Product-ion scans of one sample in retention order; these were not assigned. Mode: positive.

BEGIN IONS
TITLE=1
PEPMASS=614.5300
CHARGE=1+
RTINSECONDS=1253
503.4395 100
502.5004 75
501.5191 7
476.4474 34
475.4567 27
460.4277 14
364.2892 4
140.1367 6
END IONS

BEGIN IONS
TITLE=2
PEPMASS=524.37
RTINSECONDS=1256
470.1208 9
469.1179 100
413.0551 8
337.0238 5
239.0471 25
END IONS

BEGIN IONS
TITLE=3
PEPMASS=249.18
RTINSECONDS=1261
231.2215 100
221.2729 5
203.2391 4
193.1021 39
191.1895 7
189.2005 6
179.1706 18
175.1401 35
165.1664 12
163.1738 5
151.0873 10
149.1777 17
135.0799 28
END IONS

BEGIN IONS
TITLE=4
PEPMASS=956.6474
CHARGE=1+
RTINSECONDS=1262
939.6752 100
939.0538 15
896.6424 7
309.2789 54
END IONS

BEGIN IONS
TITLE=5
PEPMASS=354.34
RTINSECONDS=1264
337.3480 100
336.3571 45
326.3444 14
319.3276 26
301.2812 4
END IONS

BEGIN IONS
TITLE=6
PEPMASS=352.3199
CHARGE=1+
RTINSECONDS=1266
352.3243 40
335.2945 100
317.2840 19
307.2996 8
299.2739 5
239.1983 6
209.1535 5
161.1325 5
151.1482 5
142.1591 19
137.1326 10
135.1168 5
128.1433 6
123.1168 18
121.1011 6
109.1011 26
97.1009 6
95.0853 29
END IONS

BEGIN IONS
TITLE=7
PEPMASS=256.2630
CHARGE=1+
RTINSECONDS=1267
256.2664 100
239.1606 46
238.2612 75
220.2750 18
214.1685 12
203.2549 7
200.2026 70
196.1748 23
195.2286 8
186.2066 5
179.1960 3
135.1187 4
57.0313 3
END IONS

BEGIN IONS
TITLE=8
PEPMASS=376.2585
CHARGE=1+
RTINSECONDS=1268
359.2245 36
358.3222 100
357.3979 28
348.2689 6
341.2786 7
330.3694 5
320.3347 16
319.3895 14
302.2636 38
293.2996 53
292.3303 8
233.2039 6
209.1280 14
157.1807 5
137.1496 8
131.0608 76
113.0721 26
99.1325 6
END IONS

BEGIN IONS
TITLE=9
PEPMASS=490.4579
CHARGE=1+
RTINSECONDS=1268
490.4590 100
378.3336 12
377.3384 6
351.3227 23
266.2086 4
265.2131 1
239.1979 5
140.1433 9
END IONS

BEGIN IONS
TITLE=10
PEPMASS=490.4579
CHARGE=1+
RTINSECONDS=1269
481.7508 9
473.3187 15
472.3207 11
434.2723 11
378.3717 54
377.4207 12
351.3480 100
239.1669 5
140.1198 4
END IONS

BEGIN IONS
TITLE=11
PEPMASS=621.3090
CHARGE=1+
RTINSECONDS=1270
603.6122 5
566.3534 11
565.3341 100
509.4558 10
508.4726 44
507.4599 12
396.3336 11
395.3104 6
353.1994 6
END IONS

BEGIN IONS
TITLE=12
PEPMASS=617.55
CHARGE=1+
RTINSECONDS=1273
581.4539 9
505.4544 50
504.4893 100
503.5130 41
478.4975 15
477.4899 28
476.4988 12
462.4774 6
461.4922 6
END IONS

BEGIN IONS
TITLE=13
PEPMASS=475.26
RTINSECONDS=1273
419.1980 100
401.1874 40
363.2741 13
363.1357 50
345.1249 23
307.0732 8
289.0627 4
END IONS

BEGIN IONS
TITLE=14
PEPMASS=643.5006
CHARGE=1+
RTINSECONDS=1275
625.5809 5
613.5548 11
587.5128 7
557.4832 31
531.4390 100
501.4282 5
490.4483 10
475.3602 7
445.3757 12
378.2798 9
END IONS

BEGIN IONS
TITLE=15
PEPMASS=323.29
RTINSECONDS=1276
305.2638 100
287.2643 21
281.3489 5
267.2009 5
265.2520 20
247.2161 4
239.2040 4
225.2822 4
191.2378 7
165.1122 9
151.1561 8
137.1330 5
123.1438 19
109.0901 8
END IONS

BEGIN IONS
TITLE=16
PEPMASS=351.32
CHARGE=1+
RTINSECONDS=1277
335.2552 13
334.3444 9
333.3290 100
315.3192 13
295.1908 14
293.3036 10
263.2411 4
245.2997 4
239.1764 61
205.2559 6
191.2443 12
151.0954 18
149.1305 7
137.1565 6
127.1258 10
123.0970 8
109.1324 12
95.0729 4
END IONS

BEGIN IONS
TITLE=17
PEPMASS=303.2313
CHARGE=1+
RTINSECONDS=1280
285.2622 52
247.2654 6
233.1883 13
219.1500 17
217.2114 5
201.1380 100
191.1248 19
177.1597 22
149.1198 10
END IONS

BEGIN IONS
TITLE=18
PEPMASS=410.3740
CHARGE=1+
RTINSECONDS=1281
410.3751 16
393.2976 31
392.3635 100
378.3893 5
375.3222 6
374.3234 14
369.2638 9
365.3588 6
364.3513 7
352.3755 41
350.4055 7
282.2896 8
END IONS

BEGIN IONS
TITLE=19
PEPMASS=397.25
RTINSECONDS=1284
380.2687 10
379.2645 100
361.4021 19
356.2321 5
355.2859 45
351.2870 10
349.3669 9
341.2387 13
339.3286 8
337.3265 63
323.3011 5
319.3746 5
309.2878 9
287.0755 17
275.3151 5
270.9209 6
267.2600 5
253.2689 5
END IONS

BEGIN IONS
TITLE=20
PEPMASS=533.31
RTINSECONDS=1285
524.8533 100
516.5254 7
515.4482 30
497.3562 28
475.3884 7
473.3610 5
421.3171 14
420.3586 5
309.2664 16
END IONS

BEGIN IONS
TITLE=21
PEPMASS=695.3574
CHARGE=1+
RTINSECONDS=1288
687.1046 100
686.4908 80
678.5109 94
677.6927 90
665.2278 18
660.5011 19
659.4484 20
637.4868 10
635.7020 12
620.5526 13
583.6035 25
563.4756 16
360.1178 12
311.3141 21
307.1945 24
284.3401 10
283.3516 13
184.1046 23
END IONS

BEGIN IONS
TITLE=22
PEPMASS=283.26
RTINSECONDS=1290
266.2668 60
265.2838 100
248.2944 35
227.2114 16
213.1583 12
199.2260 10
185.1847 8
177.1780 5
171.1884 8
157.1026 4
151.1787 5
149.1393 6
137.1680 5
111.0828 5
109.1435 6
END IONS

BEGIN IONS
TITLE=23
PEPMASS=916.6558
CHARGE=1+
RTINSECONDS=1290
309.2785 100
133.0859 10
END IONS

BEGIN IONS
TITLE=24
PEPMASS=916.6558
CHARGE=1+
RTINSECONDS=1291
899.7170 100
856.7141 7
637.4077 24
441.3108 5
353.3481 6
309.3050 55
END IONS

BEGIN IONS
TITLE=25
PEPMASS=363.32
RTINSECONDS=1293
346.2424 6
345.2591 100
327.2616 7
307.1333 26
305.3102 10
293.2529 6
291.2567 5
289.2762 10
235.2402 7
221.2596 5
209.1277 22
205.1532 7
195.1027 6
165.1533 5
151.1570 5
149.1251 5
123.0863 12
109.0886 6
END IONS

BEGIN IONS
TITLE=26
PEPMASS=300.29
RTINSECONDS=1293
300.2933 100
283.2632 32
282.3150 12
282.2790 51
272.2952 8
271.7412 3
270.2795 7
263.7322 5
263.2271 3
240.2683 2
239.9978 3
239.2373 5
226.2175 3
140.1434 17
140.1076 3
123.1172 2
109.1006 3
95.0856 3
END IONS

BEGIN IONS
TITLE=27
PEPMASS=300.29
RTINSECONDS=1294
283.2797 41
282.3259 100
272.1880 9
140.1327 10
END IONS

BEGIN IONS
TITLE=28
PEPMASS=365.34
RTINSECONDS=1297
320.2944 14
309.2035 14
309.1784 17
191.1793 12
177.1638 12
165.1638 19
163.1483 11
151.1480 29
149.1324 18
137.1326 32
135.1170 18
135.0805 12
123.1168 100
121.1011 22
111.1167 23
109.1011 71
97.1009 20
95.0853 42
END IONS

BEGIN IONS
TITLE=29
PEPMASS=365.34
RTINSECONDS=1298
347.3380 100
329.3535 14
319.3853 6
309.1656 18
307.2778 5
205.2356 6
191.1494 5
165.1358 5
151.1987 6
137.0635 5
123.1000 17
END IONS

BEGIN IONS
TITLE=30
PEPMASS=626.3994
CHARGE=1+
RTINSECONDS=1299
615.6192 11
614.5904 22
609.3396 100
581.3090 13
553.3171 19
341.2037 41
308.2552 14
END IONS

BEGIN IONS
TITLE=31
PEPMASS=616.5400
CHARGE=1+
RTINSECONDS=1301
616.5334 11
504.3867 27
503.4463 100
502.5210 29
477.4193 8
476.4472 23
475.5522 8
461.4554 8
140.1395 4
END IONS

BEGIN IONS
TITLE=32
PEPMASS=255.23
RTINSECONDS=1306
237.2175 100
219.2320 24
199.1422 6
195.1391 14
185.2097 7
157.1459 7
END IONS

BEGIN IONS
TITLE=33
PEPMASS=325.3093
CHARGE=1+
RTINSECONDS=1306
307.2992 17
191.1796 20
177.1639 16
165.1636 31
163.1483 21
151.1481 47
149.1324 27
137.1324 52
135.1169 21
135.0803 16
125.1320 19
123.1168 90
121.1012 19
111.1167 40
109.1011 100
99.0801 17
97.1009 39
95.0852 54
END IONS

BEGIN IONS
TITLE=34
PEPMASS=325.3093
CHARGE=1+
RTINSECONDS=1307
308.0580 5
307.2589 100
298.3692 6
289.3004 40
269.1327 9
205.1832 5
193.1753 9
191.1446 9
179.1979 7
165.1614 20
151.1649 15
141.1581 5
137.0885 10
125.1177 6
123.1153 16
111.1157 6
109.0912 13
95.1077 6
END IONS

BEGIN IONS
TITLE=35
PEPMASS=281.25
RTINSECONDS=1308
264.2571 34
263.2481 100
246.2469 12
245.2339 14
235.2445 41
225.2337 9
221.1935 14
211.2115 7
207.2240 21
206.2539 5
197.2105 11
183.1877 8
165.1956 11
155.1966 7
137.1488 9
123.1215 12
111.1497 6
109.0720 5
END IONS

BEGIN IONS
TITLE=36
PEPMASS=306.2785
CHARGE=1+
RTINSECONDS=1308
306.2790 100
288.2686 17
278.2842 21
204.1745 8
194.1539 10
190.1590 7
180.1384 9
176.1435 8
169.1588 30
166.1590 52
166.1227 7
152.1434 38
148.1122 7
141.1274 54
138.1278 22
123.1168 33
109.1010 23
95.0852 34
END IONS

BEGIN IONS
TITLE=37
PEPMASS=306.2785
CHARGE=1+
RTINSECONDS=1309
289.2784 4
288.3163 100
278.3164 6
232.2640 6
208.2232 4
206.2549 7
204.1918 4
194.1849 20
180.1584 18
166.1797 28
152.1627 7
141.1474 66
127.1379 5
123.1500 9
71.0735 4
END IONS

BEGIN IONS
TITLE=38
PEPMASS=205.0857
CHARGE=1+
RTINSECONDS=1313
163.1326 13
149.0938 100
147.1824 6
135.0943 30
END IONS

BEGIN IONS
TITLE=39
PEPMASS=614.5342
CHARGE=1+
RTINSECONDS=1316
503.5345 4
502.4557 100
501.5276 9
475.4208 30
460.4663 11
END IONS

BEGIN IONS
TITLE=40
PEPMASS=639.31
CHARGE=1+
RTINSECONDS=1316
639.3137 20
611.3270 8
583.2493 100
582.2458 20
527.1867 30
526.1838 13
395.0917 6
394.0894 8
393.0865 4
369.1823 9
END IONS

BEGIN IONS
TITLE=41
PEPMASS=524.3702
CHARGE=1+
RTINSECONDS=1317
469.1176 100
413.0548 9
337.0239 7
239.0469 27
227.0470 5
184.0734 9
141.0700 4
END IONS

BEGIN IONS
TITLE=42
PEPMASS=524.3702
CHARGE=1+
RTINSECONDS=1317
507.3055 10
506.3546 96
469.1143 100
184.0522 30
END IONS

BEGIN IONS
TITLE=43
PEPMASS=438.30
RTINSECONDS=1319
438.2972 62
420.2873 41
364.2610 16
284.2948 54
266.2842 100
103.0387 4
END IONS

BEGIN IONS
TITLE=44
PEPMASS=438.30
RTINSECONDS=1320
421.3589 34
420.3127 100
284.3212 30
END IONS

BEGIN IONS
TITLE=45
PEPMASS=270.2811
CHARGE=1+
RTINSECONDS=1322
253.2684 13
252.2040 100
238.2782 59
224.1606 9
220.2520 17
214.2134 5
123.0936 5
END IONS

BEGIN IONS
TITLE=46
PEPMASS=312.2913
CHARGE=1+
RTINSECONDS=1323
295.2665 5
294.3050 100
284.3181 11
276.2843 6
END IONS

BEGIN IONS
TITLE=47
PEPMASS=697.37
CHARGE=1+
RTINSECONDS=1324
688.9934 14
680.4298 99
679.6346 81
678.6394 14
663.6912 11
662.5982 13
641.4805 12
639.4312 100
638.4288 33
637.4169 100
623.6062 18
610.5751 63
609.3480 14
595.4609 12
379.3449 16
340.0412 13
323.3482 38
283.3188 27
END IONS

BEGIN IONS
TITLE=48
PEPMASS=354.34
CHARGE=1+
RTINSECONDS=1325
337.3414 100
336.3205 53
326.3506 19
319.3975 34
194.1826 7
193.2477 7
152.1859 6
151.1895 7
137.1790 5
124.1475 4
123.1571 6
110.1004 4
97.1294 9
END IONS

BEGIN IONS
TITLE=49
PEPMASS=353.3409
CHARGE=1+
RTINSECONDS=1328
353.3366 11
335.2940 16
193.1951 15
191.1795 36
177.1640 12
165.1637 17
151.1480 64
149.1323 31
137.1325 49
135.1168 12
127.1116 19
125.1323 17
123.1167 79
121.1010 10
111.1166 50
109.1010 100
97.1008 49
95.0852 42
END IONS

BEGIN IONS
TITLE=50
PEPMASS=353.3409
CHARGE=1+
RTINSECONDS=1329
336.2927 23
335.3266 100
317.3229 59
309.3090 17
275.2864 17
233.1973 18
207.1901 19
193.1760 70
191.2007 39
179.1636 25
165.1571 37
151.1513 80
137.1313 36
127.0931 15
123.0961 61
111.1327 21
109.1070 65
95.0958 33
END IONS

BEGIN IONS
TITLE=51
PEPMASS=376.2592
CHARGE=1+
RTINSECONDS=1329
359.2962 46
358.3398 100
357.3272 14
341.2111 10
335.0240 14
331.3354 7
320.2384 20
317.2967 7
302.3369 32
293.2614 35
264.2929 7
254.2666 6
253.2567 9
219.2097 7
151.1964 10
131.0287 99
113.0155 53
97.0859 7
END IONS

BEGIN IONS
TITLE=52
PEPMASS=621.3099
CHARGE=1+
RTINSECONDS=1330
613.0504 5
603.5529 6
566.3223 14
565.3169 100
353.2056 7
END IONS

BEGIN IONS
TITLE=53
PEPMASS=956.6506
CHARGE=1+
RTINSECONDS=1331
309.2784 100
227.2006 28
171.1380 24
133.0859 4
END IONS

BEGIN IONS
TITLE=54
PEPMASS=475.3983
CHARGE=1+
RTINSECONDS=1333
475.3996 100
460.3766 3
419.1981 14
403.3543 1
401.1877 8
363.2740 11
363.1357 10
345.1250 6
321.2762 3
307.0732 2
289.0630 1
209.1509 1
END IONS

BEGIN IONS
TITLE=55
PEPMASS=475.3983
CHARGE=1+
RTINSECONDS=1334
460.4184 9
457.4002 7
419.2240 100
364.3342 4
363.3252 36
321.3355 11
END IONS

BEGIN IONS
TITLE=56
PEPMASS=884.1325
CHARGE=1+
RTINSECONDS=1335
866.9911 12
528.0697 29
510.0789 100
339.9888 20
END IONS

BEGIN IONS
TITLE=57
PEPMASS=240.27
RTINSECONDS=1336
223.2137 76
222.1745 100
212.2640 10
204.1568 9
198.1671 6
194.1039 19
184.0876 11
182.1929 10
181.2201 21
180.2024 14
141.1719 7
139.1717 9
138.0194 6
123.1284 6
111.1080 22
97.0859 59
71.0772 17
57.0269 12
END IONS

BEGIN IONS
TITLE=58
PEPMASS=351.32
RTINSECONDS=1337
334.3710 5
333.2988 100
315.3805 14
305.1532 4
295.1950 10
293.2295 16
267.2867 6
239.1657 72
209.2549 5
191.2079 12
165.1144 7
151.1416 13
127.1210 12
123.1043 7
109.0735 14
END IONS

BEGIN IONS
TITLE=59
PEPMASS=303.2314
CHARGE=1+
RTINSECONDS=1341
303.2333 17
285.2907 63
247.0374 4
233.1821 11
219.1512 13
217.2230 6
205.1053 5
201.1251 100
191.0846 15
149.1397 7
END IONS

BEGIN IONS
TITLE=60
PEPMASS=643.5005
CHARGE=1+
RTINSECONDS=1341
643.5013 82
557.4411 45
531.3760 64
501.3786 10
490.3850 5
489.3788 18
475.3135 20
445.3158 100
378.2615 13
377.2536 12
140.1071 14
END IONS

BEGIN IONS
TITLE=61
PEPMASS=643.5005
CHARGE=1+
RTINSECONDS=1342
625.5010 6
613.5068 13
587.4382 7
557.4399 35
531.3463 100
501.4423 6
490.3565 12
475.2749 9
445.3051 13
378.3347 9
END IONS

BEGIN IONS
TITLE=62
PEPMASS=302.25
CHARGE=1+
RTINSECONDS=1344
285.2749 4
284.2981 100
240.3012 50
201.1826 16
END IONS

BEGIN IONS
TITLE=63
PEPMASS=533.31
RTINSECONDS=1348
524.8177 100
516.3541 14
515.4227 49
503.5773 5
502.7593 5
497.3990 30
475.4704 7
473.4402 7
445.4052 5
421.3378 26
420.3165 21
419.2869 7
392.4180 7
378.3983 6
377.2837 4
309.2383 20
END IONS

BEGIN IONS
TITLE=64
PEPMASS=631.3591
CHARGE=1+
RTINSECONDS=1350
622.7194 9
619.8888 19
614.5287 33
613.5973 100
612.7496 28
595.5981 9
587.5454 9
586.4319 9
585.5920 39
573.5759 22
557.5773 9
555.5275 13
546.3918 30
545.4562 12
519.4379 47
518.4361 72
492.5164 11
475.4090 12
END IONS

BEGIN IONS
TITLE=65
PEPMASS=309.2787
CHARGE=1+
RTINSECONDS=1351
291.2852 100
273.2512 24
263.2192 7
253.1572 12
251.1948 15
207.2114 10
197.1154 8
193.1770 11
179.1567 8
165.1354 20
151.1291 15
137.1371 10
123.1039 13
111.0887 9
109.0917 17
97.0886 13
95.0871 9
83.0728 8
END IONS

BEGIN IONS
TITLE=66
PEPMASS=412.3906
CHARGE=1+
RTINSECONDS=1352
395.3765 73
394.4161 100
393.4723 20
377.3211 18
376.3891 36
370.2842 10
369.4008 8
366.3712 9
356.2946 34
355.3579 9
354.4085 17
352.3581 10
331.1012 10
238.9705 34
227.1753 14
221.1540 7
159.1277 20
141.0370 31
END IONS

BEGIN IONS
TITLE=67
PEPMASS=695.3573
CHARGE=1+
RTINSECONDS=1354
686.9029 63
678.4819 100
677.5434 44
676.7694 12
639.4207 12
637.3850 12
635.5541 23
475.3830 7
465.3024 6
453.4288 6
444.9435 8
369.1921 6
359.8538 5
311.2006 6
308.3196 10
307.3426 12
299.6966 6
255.1080 7
END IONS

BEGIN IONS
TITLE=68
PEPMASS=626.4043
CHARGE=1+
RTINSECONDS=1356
609.3961 100
553.3309 18
341.2759 33
283.2906 6
END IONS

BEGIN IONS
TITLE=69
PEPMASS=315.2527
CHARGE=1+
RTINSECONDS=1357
297.2734 9
296.2574 6
231.1551 6
217.1506 16
199.0968 100
101.0226 70
99.1100 44
57.0207 13
END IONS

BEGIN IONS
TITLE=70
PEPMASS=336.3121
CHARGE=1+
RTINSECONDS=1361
336.3119 100
319.2997 7
301.2887 4
224.1870 40
112.0616 33
109.1011 2
95.0851 2
END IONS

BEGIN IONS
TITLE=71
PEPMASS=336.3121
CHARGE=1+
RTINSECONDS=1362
336.3156 12
319.2758 64
318.2812 15
301.2876 21
224.1757 100
112.0169 25
END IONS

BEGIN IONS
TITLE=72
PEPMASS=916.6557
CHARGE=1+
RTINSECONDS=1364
899.7895 100
899.1694 9
856.7345 9
637.3984 18
441.3655 6
353.3301 7
309.3207 62
END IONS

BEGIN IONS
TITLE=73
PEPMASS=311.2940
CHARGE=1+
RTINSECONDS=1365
293.2689 100
279.2525 5
275.2651 43
255.1078 10
227.2856 5
209.0826 5
191.1252 14
179.1733 5
169.1768 5
165.1584 14
151.1164 13
149.1230 7
137.1160 9
123.0973 11
109.0890 10
97.1043 7
95.1114 8
83.0925 5
END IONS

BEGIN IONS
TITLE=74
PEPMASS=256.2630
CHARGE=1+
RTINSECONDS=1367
239.1250 45
238.2306 100
228.2424 16
203.2534 20
200.1063 18
196.1005 96
182.1004 7
159.1454 13
157.1569 7
141.0748 7
130.1340 9
127.8754 9
116.0483 19
109.1382 5
97.0869 13
88.1147 31
83.9369 5
59.9703 7
END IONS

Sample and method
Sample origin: Homo sapiens
Acquired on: LTQ Orbitrap Velos
Preparation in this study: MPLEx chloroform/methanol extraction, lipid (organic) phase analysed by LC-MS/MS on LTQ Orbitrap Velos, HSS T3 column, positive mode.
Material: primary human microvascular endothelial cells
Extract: MPLEx chloroform phase (lipids)
Treatment: icMERS-CoV infection
Method: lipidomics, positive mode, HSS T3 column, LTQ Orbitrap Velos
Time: 48 h
Study: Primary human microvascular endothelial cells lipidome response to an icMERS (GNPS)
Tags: omics, lipidomics, MERS-CoV
